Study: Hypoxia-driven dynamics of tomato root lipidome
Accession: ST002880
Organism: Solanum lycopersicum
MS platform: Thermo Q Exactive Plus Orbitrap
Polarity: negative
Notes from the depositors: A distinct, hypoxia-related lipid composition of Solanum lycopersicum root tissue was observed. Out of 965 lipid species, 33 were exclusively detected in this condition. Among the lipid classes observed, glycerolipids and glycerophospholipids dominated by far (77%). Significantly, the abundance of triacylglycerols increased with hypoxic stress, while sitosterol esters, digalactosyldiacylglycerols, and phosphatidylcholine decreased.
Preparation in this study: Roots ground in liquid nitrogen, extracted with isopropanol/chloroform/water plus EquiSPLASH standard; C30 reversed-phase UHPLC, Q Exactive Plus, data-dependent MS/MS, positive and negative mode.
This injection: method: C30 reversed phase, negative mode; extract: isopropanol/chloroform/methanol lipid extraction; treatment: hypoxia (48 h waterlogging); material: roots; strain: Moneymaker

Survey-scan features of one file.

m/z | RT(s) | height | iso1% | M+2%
148.9380 | 1448 | 1.0e5 | - | -
165.0399 | 1448 | 9.7e4 | - | -
708.6505 | 1448 | 7.4e4 | - | -
127.0387 | 1448 | 6.5e4 | - | -
223.0280 | 1448 | 5.6e4 | - | -
754.6571 | 1450 | 6.5e5 | 48 | 15
928.7018 | 1450 | 2.9e5 | 62 | 20
112.9810 | 1450 | 2.2e5 | - | -
868.6342 | 1450 | 1.5e5 | 74 | -
966.7538 | 1450 | 1.5e5 | 73 | 21
822.6446 | 1450 | 1.4e5 | 53 | -
679.5673 | 1452 | 1.4e5 | 62 | -
912.7148 | 1455 | 5.7e4 | 46 | -
983.7321 | 1456 | 1.1e5 | 63 | 21
840.6474 | 1459 | 1.8e5 | - | -
112.9974 | 1459 | 6.7e4 | - | -
991.7462 | 1460 | 1.1e5 | 69 | 19
145.9225 | 1463 | 5.0e5 | - | -
599.5412 | 1463 | 2.3e5 | 42 | 14
193.9308 | 1463 | 5.7e4 | - | -
726.6623 | 1465 | 2.8e5 | 57 | 15
112.9784 | 1465 | 8.7e4 | - | -
158.9682 | 1465 | 8.6e4 | - | -
128.9273 | 1465 | 8.5e4 | - | -
335.8562 | 1465 | 6.9e4 | - | -
258.9008 | 1466 | 4.3e5 | - | -
160.9728 | 1466 | 3.8e5 | - | -
101.9323 | 1466 | 3.7e5 | - | -
147.9201 | 1466 | 2.8e5 | - | -
852.6492 | 1466 | 2.5e5 | 54 | -
160.9174 | 1466 | 1.8e5 | - | -
213.9102 | 1466 | 1.6e5 | - | -
682.6359 | 1466 | 1.2e5 | 54 | -
160.8917 | 1466 | 1.1e5 | - | -
159.8929 | 1466 | 1.1e5 | - | -
210.9160 | 1466 | 1.1e5 | - | -
189.8882 | 1466 | 7.1e4 | - | -
290.8658 | 1466 | 7.1e4 | - | -
192.8897 | 1466 | 7.0e4 | - | -
115.8785 | 1466 | 6.9e4 | - | -
294.9505 | 1466 | 6.7e4 | - | -
186.8873 | 1466 | 6.4e4 | - | -
101.9400 | 1466 | 6.4e4 | - | -
170.8324 | 1466 | 6.0e4 | - | -
214.9089 | 1466 | 6.0e4 | - | -
117.9178 | 1468 | 3.7e5 | - | -
142.9279 | 1468 | 2.9e5 | - | -
200.8583 | 1468 | 2.6e5 | - | -
189.9204 | 1468 | 2.6e5 | - | -
220.8771 | 1468 | 2.2e5 | - | -
130.9278 | 1468 | 2.2e5 | - | -
216.8792 | 1468 | 2.1e5 | - | -
145.9302 | 1468 | 2.1e5 | - | -
112.9457 | 1468 | 1.9e5 | - | -
190.8876 | 1468 | 1.5e5 | - | -
218.8775 | 1468 | 1.4e5 | - | -
336.8558 | 1468 | 1.3e5 | - | -
187.8881 | 1468 | 1.2e5 | - | -
156.8938 | 1468 | 1.0e5 | - | -
188.8871 | 1468 | 9.8e4 | - | -
160.9901 | 1468 | 9.7e4 | - | -
117.9237 | 1468 | 9.3e4 | - | -
259.9007 | 1468 | 9.1e4 | - | -
334.8549 | 1468 | 8.8e4 | - | -
115.9237 | 1468 | 8.1e4 | - | -
199.8504 | 1468 | 8.0e4 | - | -
330.8570 | 1468 | 7.0e4 | - | -
299.9192 | 1468 | 7.0e4 | - | -
332.8553 | 1468 | 6.0e4 | - | -
116.9315 | 1468 | 5.8e4 | - | -
338.8577 | 1468 | 5.6e4 | - | -
193.9309 | 1468 | 5.5e4 | - | -
222.8778 | 1469 | 3.2e5 | - | -
219.8782 | 1469 | 2.1e5 | - | -
131.9144 | 1469 | 1.5e5 | - | -
221.8784 | 1469 | 1.3e5 | - | -
916.7022 | 1469 | 1.1e5 | 81 | -
184.8890 | 1469 | 9.7e4 | - | -
237.0804 | 1469 | 9.1e4 | - | -
333.8561 | 1469 | 8.4e4 | - | -
738.6622 | 1469 | 8.3e4 | - | -
206.8503 | 1469 | 7.4e4 | - | -
210.8484 | 1469 | 7.3e4 | - | -
201.8585 | 1469 | 5.9e4 | - | -
663.5728 | 1471 | 5.8e5 | 47 | 11
114.9327 | 1471 | 4.2e5 | - | -
342.8550 | 1471 | 1.6e5 | - | -
159.0389 | 1471 | 8.1e4 | - | -
115.9595 | 1471 | 8.0e4 | - | -
209.8493 | 1471 | 7.4e4 | - | -
208.8481 | 1471 | 6.8e4 | - | -
720.4557 | 1471 | 6.2e4 | - | -
116.9680 | 1471 | 5.6e4 | - | -
147.9201 | 1473 | 2.7e5 | - | -
113.0225 | 1473 | 2.2e5 | - | -
136.8905 | 1473 | 1.6e5 | - | -
160.9782 | 1473 | 1.4e5 | - | -
212.8491 | 1473 | 1.1e5 | - | -
135.8936 | 1473 | 7.0e4 | - | -
236.9299 | 1473 | 5.8e4 | - | -
134.8934 | 1474 | 5.2e5 | - | -
112.9447 | 1474 | 2.2e5 | - | -
157.9000 | 1474 | 1.0e5 | - | -
158.9088 | 1474 | 6.7e4 | - | -
415.2241 | 1476 | 2.3e5 | 26 | -
597.1889 | 1476 | 2.2e5 | 41 | -
643.1789 | 1476 | 2.2e5 | - | -
115.9149 | 1476 | 8.0e4 | - | -
793.6564 | 1476 | 7.8e4 | - | -
839.6620 | 1476 | 7.7e4 | - | -
483.1958 | 1476 | 7.5e4 | 22 | -
885.6832 | 1476 | 5.7e4 | 68 | -
383.2595 | 1477 | 5.4e5 | 33 | 7
162.8924 | 1477 | 1.6e5 | - | -
371.2241 | 1477 | 1.3e5 | - | -
926.6855 | 1477 | 9.4e4 | - | -
119.9230 | 1477 | 6.8e4 | - | -
113.9249 | 1479 | 5.9e5 | - | -
118.9229 | 1479 | 4.8e5 | - | -
133.9224 | 1479 | 4.5e5 | 11 | -
114.9327 | 1479 | 4.1e5 | - | -
145.0495 | 1479 | 3.8e5 | - | -
100.9246 | 1479 | 3.4e5 | 8 | 28
113.0232 | 1479 | 2.8e5 | - | -
112.9801 | 1479 | 2.4e5 | - | -
118.9255 | 1479 | 2.3e5 | - | -
551.1990 | 1479 | 2.1e5 | 37 | -
768.6729 | 1479 | 1.7e5 | 50 | -
224.8799 | 1479 | 1.3e5 | - | -
134.9206 | 1479 | 1.2e5 | - | -
407.1689 | 1479 | 1.2e5 | 23 | -
836.6601 | 1479 | 7.1e4 | - | -
882.6492 | 1479 | 6.3e4 | - | -
156.9800 | 1481 | 6.6e5 | - | -
226.9782 | 1481 | 6.2e5 | 8 | -
433.3689 | 1481 | 2.5e5 | 33 | -
437.2059 | 1481 | 2.4e5 | 24 | -
112.9459 | 1481 | 1.9e5 | - | -
726.6628 | 1481 | 1.8e5 | 44 | -
353.2124 | 1481 | 1.5e5 | 35 | -
118.9352 | 1481 | 1.5e5 | - | -
248.9603 | 1481 | 1.4e5 | - | -
997.7486 | 1481 | 1.3e5 | 66 | -
644.1809 | 1481 | 1.2e5 | - | -
101.9227 | 1481 | 1.0e5 | - | -
158.9678 | 1481 | 8.9e4 | - | -
164.8946 | 1481 | 7.8e4 | - | -
146.9266 | 1481 | 7.7e4 | - | -
112.9977 | 1481 | 7.3e4 | - | -
161.8930 | 1481 | 6.5e4 | - | -
613.5569 | 1481 | 6.1e4 | - | -
527.4668 | 1481 | 5.6e4 | - | -
112.9803 | 1482 | 2.1e5 | - | -
193.0377 | 1484 | 9.6e4 | - | -
871.6672 | 1488 | 6.3e5 | 62 | 20
738.6624 | 1488 | 3.0e5 | 48 | 16
239.0595 | 1488 | 1.2e5 | - | -
165.0399 | 1488 | 9.2e4 | - | -
313.0788 | 1488 | 8.3e4 | 18 | -
127.0387 | 1490 | 6.2e4 | - | -
828.6494 | 1492 | 2.6e5 | 50 | 15
885.6831 | 1492 | 7.2e4 | - | -
145.9225 | 1493 | 6.0e5 | - | -
112.9463 | 1493 | 1.6e5 | - | -
101.9227 | 1493 | 9.4e4 | - | -
434.3723 | 1493 | 7.7e4 | - | -
663.5726 | 1493 | 6.6e4 | 51 | -
523.5099 | 1493 | 5.5e4 | - | -
113.9249 | 1495 | 4.8e5 | - | -
133.9224 | 1495 | 3.6e5 | - | -
114.9327 | 1495 | 3.4e5 | - | -
942.7173 | 1495 | 3.0e5 | 60 | 16
117.9177 | 1495 | 2.9e5 | - | -
597.1891 | 1495 | 2.4e5 | 43 | -
189.9204 | 1495 | 2.0e5 | - | -
551.1989 | 1495 | 1.9e5 | - | -
130.9278 | 1495 | 1.7e5 | - | -
156.9800 | 1496 | 5.8e5 | - | -
118.9229 | 1496 | 5.6e5 | - | -
101.9323 | 1496 | 3.5e5 | - | -
142.9278 | 1496 | 2.6e5 | - | -
200.8583 | 1496 | 2.1e5 | - | -
437.2059 | 1496 | 1.8e5 | - | -
342.8551 | 1496 | 1.7e5 | - | -
190.8877 | 1496 | 1.7e5 | - | -
160.9174 | 1496 | 1.6e5 | - | -
131.9144 | 1496 | 1.3e5 | - | -
290.8658 | 1496 | 1.2e5 | - | -
102.9306 | 1496 | 8.8e4 | - | -
299.9192 | 1496 | 8.7e4 | - | -
288.8651 | 1496 | 7.3e4 | - | -
128.9273 | 1496 | 5.8e4 | - | -
180.8832 | 1496 | 5.7e4 | - | -
258.9009 | 1498 | 3.5e5 | - | -
113.0229 | 1498 | 2.9e5 | - | -
100.9246 | 1498 | 2.7e5 | - | -
112.9801 | 1498 | 2.7e5 | - | -
213.9102 | 1498 | 1.8e5 | - | -
341.8574 | 1498 | 1.7e5 | - | -
221.8784 | 1498 | 1.3e5 | - | -
218.8775 | 1498 | 1.3e5 | - | -
980.7691 | 1498 | 1.2e5 | - | -
115.9149 | 1498 | 6.9e4 | - | -
256.9062 | 1498 | 6.7e4 | - | -
483.1958 | 1498 | 6.1e4 | - | -
241.8564 | 1498 | 6.0e4 | - | -
160.9901 | 1498 | 5.9e4 | - | -
248.9604 | 1500 | 4.7e5 | - | -
224.8799 | 1500 | 1.5e5 | - | -
184.8890 | 1500 | 1.1e5 | - | -
280.8984 | 1500 | 9.5e4 | - | -
294.9503 | 1500 | 8.6e4 | - | -
319.8727 | 1500 | 8.4e4 | - | -
287.8663 | 1500 | 8.0e4 | - | -
284.8671 | 1500 | 7.2e4 | - | -
332.8268 | 1500 | 6.0e4 | - | -
343.8527 | 1500 | 5.9e4 | - | -
112.9725 | 1500 | 5.7e4 | - | -
322.7978 | 1500 | 5.5e4 | - | -
220.8771 | 1501 | 2.2e5 | - | -
216.8792 | 1501 | 1.9e5 | - | -
145.9301 | 1501 | 1.7e5 | - | -
336.8559 | 1501 | 1.4e5 | - | -
188.8871 | 1501 | 1.3e5 | - | -
210.9160 | 1501 | 1.2e5 | - | -
334.8548 | 1501 | 1.1e5 | - | -
160.9782 | 1501 | 1.1e5 | - | -
134.9206 | 1501 | 1.1e5 | - | -
157.9000 | 1501 | 1.0e5 | - | -
330.8571 | 1501 | 9.9e4 | - | -
259.9008 | 1501 | 9.8e4 | - | -
333.8561 | 1501 | 9.7e4 | - | -
271.0162 | 1501 | 9.3e4 | - | -
170.8324 | 1501 | 9.0e4 | - | -
112.9975 | 1501 | 8.5e4 | - | -
197.9625 | 1501 | 7.8e4 | - | -
192.8897 | 1501 | 7.2e4 | - | -
196.8783 | 1501 | 7.1e4 | - | -
146.9266 | 1501 | 6.3e4 | - | -
248.8494 | 1501 | 6.0e4 | - | -
214.9089 | 1501 | 6.0e4 | - | -
251.8853 | 1501 | 6.0e4 | - | -
335.8563 | 1501 | 5.9e4 | - | -
158.8921 | 1501 | 5.9e4 | - | -
114.9327 | 1503 | 3.3e5 | - | -
222.8778 | 1503 | 3.3e5 | - | -
112.9449 | 1503 | 2.4e5 | - | -
219.8783 | 1503 | 2.2e5 | - | -
112.9891 | 1503 | 2.2e5 | - | -
643.1788 | 1503 | 2.0e5 | 54 | -
199.8505 | 1503 | 8.1e4 | - | -
115.8787 | 1503 | 6.5e4 | - | -
438.2093 | 1503 | 6.1e4 | - | -
168.8353 | 1503 | 6.1e4 | - | -
101.9400 | 1503 | 6.0e4 | - | -
158.9090 | 1503 | 6.0e4 | - | -
552.2024 | 1503 | 5.9e4 | - | -
145.9256 | 1503 | 5.7e4 | - | -
583.1364 | 1503 | 5.7e4 | - | -
639.5722 | 1505 | 1.9e5 | 33 | -
959.7326 | 1505 | 1.6e5 | 51 | -
407.1689 | 1505 | 1.3e5 | - | -
164.8945 | 1505 | 7.1e4 | - | -
193.0275 | 1505 | 6.3e4 | - | -
134.8935 | 1506 | 5.6e5 | - | -
212.8492 | 1506 | 1.6e5 | - | -
209.8494 | 1506 | 9.6e4 | - | -
210.8484 | 1506 | 8.9e4 | - | -
214.8511 | 1506 | 5.9e4 | - | -
499.4355 | 1506 | 5.6e4 | - | -
136.8905 | 1508 | 1.8e5 | - | -
206.8502 | 1508 | 8.9e4 | - | -
135.8936 | 1508 | 7.0e4 | - | -
555.4980 | 1508 | 5.7e4 | 51 | -
211.8499 | 1508 | 5.6e4 | - | -
696.6517 | 1509 | 5.7e5 | 52 | 11
683.5988 | 1509 | 9.4e4 | 57 | -
527.4668 | 1509 | 6.1e4 | 51 | -
752.6779 | 1511 | 1.5e5 | 48 | -
127.0386 | 1511 | 5.7e4 | - | -
537.5256 | 1511 | 5.5e4 | 47 | -
885.6830 | 1514 | 4.5e5 | 61 | 19
145.0495 | 1516 | 3.8e5 | - | -
239.0597 | 1518 | 2.1e5 | - | -
859.6670 | 1518 | 1.9e5 | 63 | -
313.0788 | 1518 | 1.6e5 | - | -
165.0400 | 1518 | 1.5e5 | - | -
145.9257 | 1520 | 6.3e4 | - | -
248.9604 | 1521 | 6.7e5 | 6 | -
112.9446 | 1521 | 2.0e5 | - | -
740.6780 | 1521 | 2.0e5 | 46 | -
294.9505 | 1521 | 9.7e4 | - | -
333.8561 | 1521 | 8.6e4 | - | -
190.8587 | 1521 | 5.8e4 | - | -
145.9225 | 1523 | 5.1e5 | - | -
973.7484 | 1523 | 1.4e5 | - | -
157.9000 | 1523 | 9.3e4 | - | -
644.1808 | 1523 | 9.0e4 | 41 | -
168.8353 | 1523 | 8.6e4 | - | -
176.9124 | 1523 | 7.7e4 | - | -
259.9009 | 1525 | 5.8e4 | - | -
336.8559 | 1526 | 1.0e5 | - | -
163.8393 | 1526 | 8.3e4 | - | -
258.9009 | 1528 | 2.5e5 | - | -
335.8564 | 1528 | 6.0e4 | - | -
147.9201 | 1529 | 2.4e5 | - | -
113.0239 | 1529 | 1.9e5 | - | -
334.8550 | 1529 | 9.0e4 | - | -
127.0388 | 1529 | 7.0e4 | - | -
119.9231 | 1529 | 6.7e4 | - | -
292.8679 | 1529 | 5.7e4 | - | -
118.9229 | 1531 | 5.8e5 | - | -
200.8583 | 1531 | 1.8e5 | - | -
271.0162 | 1531 | 1.4e5 | - | -
170.8324 | 1531 | 1.2e5 | - | -
290.8659 | 1531 | 1.1e5 | - | -
280.8984 | 1531 | 9.1e4 | - | -
288.8651 | 1531 | 8.3e4 | - | -
329.9019 | 1531 | 6.5e4 | - | -
112.9801 | 1533 | 2.7e5 | - | -
112.9444 | 1533 | 2.1e5 | - | -
213.9103 | 1533 | 1.9e5 | 12 | -
210.9160 | 1533 | 1.3e5 | - | -
710.6674 | 1533 | 1.2e5 | - | -
319.8729 | 1533 | 9.0e4 | - | -
284.8672 | 1533 | 8.4e4 | - | -
112.9977 | 1533 | 7.6e4 | - | -
248.8494 | 1533 | 7.0e4 | - | -
172.8293 | 1533 | 6.6e4 | - | -
199.8504 | 1533 | 6.2e4 | - | -
214.9089 | 1533 | 5.7e4 | - | -
597.1890 | 1534 | 2.6e5 | 41 | -
643.1789 | 1534 | 1.7e5 | - | -
197.9625 | 1534 | 1.2e5 | - | -
251.8854 | 1534 | 7.8e4 | - | -
241.8564 | 1534 | 6.7e4 | - | -
243.8535 | 1534 | 6.5e4 | - | -
483.1959 | 1534 | 5.9e4 | 52 | -
147.9201 | 1536 | 2.5e5 | - | -
433.3689 | 1536 | 2.5e5 | - | -
437.2060 | 1536 | 2.5e5 | 32 | -
551.1990 | 1536 | 2.4e5 | 32 | -
653.5886 | 1536 | 7.2e4 | - | -
885.6833 | 1537 | 4.8e5 | 59 | 21
873.6831 | 1537 | 1.1e5 | 56 | -
313.0788 | 1541 | 2.3e5 | - | -
165.0400 | 1541 | 2.2e5 | - | -
223.0280 | 1541 | 1.2e5 | - | -
239.0596 | 1542 | 3.6e5 | - | -
136.8905 | 1542 | 2.0e5 | - | -
135.8936 | 1542 | 8.6e4 | - | -
754.6936 | 1542 | 7.7e4 | - | -
212.8492 | 1546 | 2.4e5 | - | -
710.6676 | 1546 | 1.6e5 | - | -
208.8483 | 1546 | 1.3e5 | - | -
211.8501 | 1547 | 9.2e4 | - | -
868.6810 | 1547 | 7.6e4 | - | -
112.9456 | 1549 | 2.4e5 | - | -
643.1792 | 1549 | 1.5e5 | - | -
330.8572 | 1549 | 5.9e4 | - | -
598.1916 | 1550 | 8.4e4 | - | -
655.6042 | 1550 | 6.7e4 | - | -
193.9310 | 1550 | 5.7e4 | - | -
112.9978 | 1552 | 8.6e4 | - | -
280.8984 | 1554 | 2.0e5 | - | -
190.8586 | 1554 | 1.4e5 | - | -
243.8534 | 1554 | 1.3e5 | - | -
319.8729 | 1554 | 1.3e5 | - | -
899.6984 | 1554 | 1.3e5 | 39 | -
172.8291 | 1554 | 1.2e5 | - | -
251.8854 | 1554 | 9.0e4 | - | -
173.8683 | 1554 | 8.6e4 | - | -
192.8558 | 1554 | 7.6e4 | - | -
167.8334 | 1554 | 7.0e4 | - | -
397.8892 | 1554 | 6.3e4 | - | -
146.9649 | 1554 | 5.9e4 | - | -
174.8282 | 1554 | 5.8e4 | - | -
197.9626 | 1555 | 4.6e5 | - | -
551.1990 | 1555 | 3.9e5 | 28 | -
170.8324 | 1555 | 2.8e5 | - | -
180.9723 | 1555 | 2.7e5 | - | -
261.9143 | 1555 | 2.6e5 | - | -
163.8394 | 1555 | 2.1e5 | - | -
165.8364 | 1555 | 2.0e5 | - | -
241.8564 | 1555 | 2.0e5 | - | -
168.8353 | 1555 | 1.8e5 | - | -
154.9727 | 1555 | 1.4e5 | - | -
260.9164 | 1555 | 1.3e5 | - | -
246.8524 | 1555 | 1.2e5 | - | -
294.9504 | 1555 | 1.2e5 | - | -
195.0245 | 1555 | 1.1e5 | - | -
250.8469 | 1555 | 1.0e5 | - | -
129.8781 | 1555 | 9.3e4 | - | -
175.8654 | 1555 | 6.7e4 | - | -
264.9345 | 1555 | 6.1e4 | - | -
293.0494 | 1555 | 6.0e4 | - | -
131.8751 | 1555 | 6.0e4 | - | -
198.9216 | 1555 | 5.6e4 | - | -
268.8758 | 1555 | 5.6e4 | - | -
731.6354 | 1559 | 5.6e5 | 52 | 14
